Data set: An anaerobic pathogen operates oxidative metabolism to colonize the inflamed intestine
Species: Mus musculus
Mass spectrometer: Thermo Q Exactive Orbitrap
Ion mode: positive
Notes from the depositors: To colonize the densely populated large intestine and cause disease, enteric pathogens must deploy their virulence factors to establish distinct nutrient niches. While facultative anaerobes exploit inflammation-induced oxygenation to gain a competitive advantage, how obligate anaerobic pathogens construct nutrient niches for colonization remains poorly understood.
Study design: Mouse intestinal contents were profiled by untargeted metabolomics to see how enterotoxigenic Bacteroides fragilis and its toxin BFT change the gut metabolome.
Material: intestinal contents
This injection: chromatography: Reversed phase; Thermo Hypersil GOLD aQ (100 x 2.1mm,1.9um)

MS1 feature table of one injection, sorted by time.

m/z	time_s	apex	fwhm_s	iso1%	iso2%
85.0846	32	1.4e6	1	-	-
118.0861	34	2.8e6	1	-	-
98.5122	34	1.5e6	3	-	-
106.0863	34	9.0e5	2	-	-
113.9636	36	1.1e6	3	-	-
118.0862	37	2.7e6	1	-	-
85.0845	37	1.6e6	2	-	-
98.5122	37	1.5e6	4	-	-
85.0847	38	1.4e6	1	-	-
98.5122	40	1.4e6	2	-	-
106.0863	40	8.9e5	7	-	-
85.0846	41	1.5e6	1	-	-
98.5122	42	1.4e6	1	-	-
113.9637	42	1.1e6	3	-	-
98.5122	43	1.4e6	1	-	-
85.0846	44	1.5e6	1	-	-
98.5122	44	1.4e6	4	-	-
141.9587	44	1.2e6	3	-	-
118.0862	44	2.9e6	2	-	-
106.0863	44	8.6e5	2	-	-
118.0861	45	3.0e6	2	-	-
118.0862	47	2.8e6	2	-	-
129.1386	48	1.0e6	1	-	-
289.4874	49	2.1e6	4	40	-
270.6662	49	4.0e6	5	24	-
263.6584	49	2.7e6	5	25	-
277.4720	49	1.3e6	3	-	-
433.7275	49	1.0e6	3	46	-
369.6800	49	9.1e5	4	30	-
180.7800	50	3.9e6	5	26	-
176.1082	50	2.9e6	5	20	-
215.7667	50	1.3e6	5	33	-
246.7892	50	8.8e5	5	32	-
82.5376	51	6.1e6	1	-	-
275.2077	51	1.8e6	7	-	-
308.2179	51	1.2e6	5	13	-
223.6397	51	9.1e5	6	24	-
128.0192	51	8.8e6	1	-	-
199.6110	51	3.4e6	6	22	-
112.1120	51	1.9e6	4	-	-
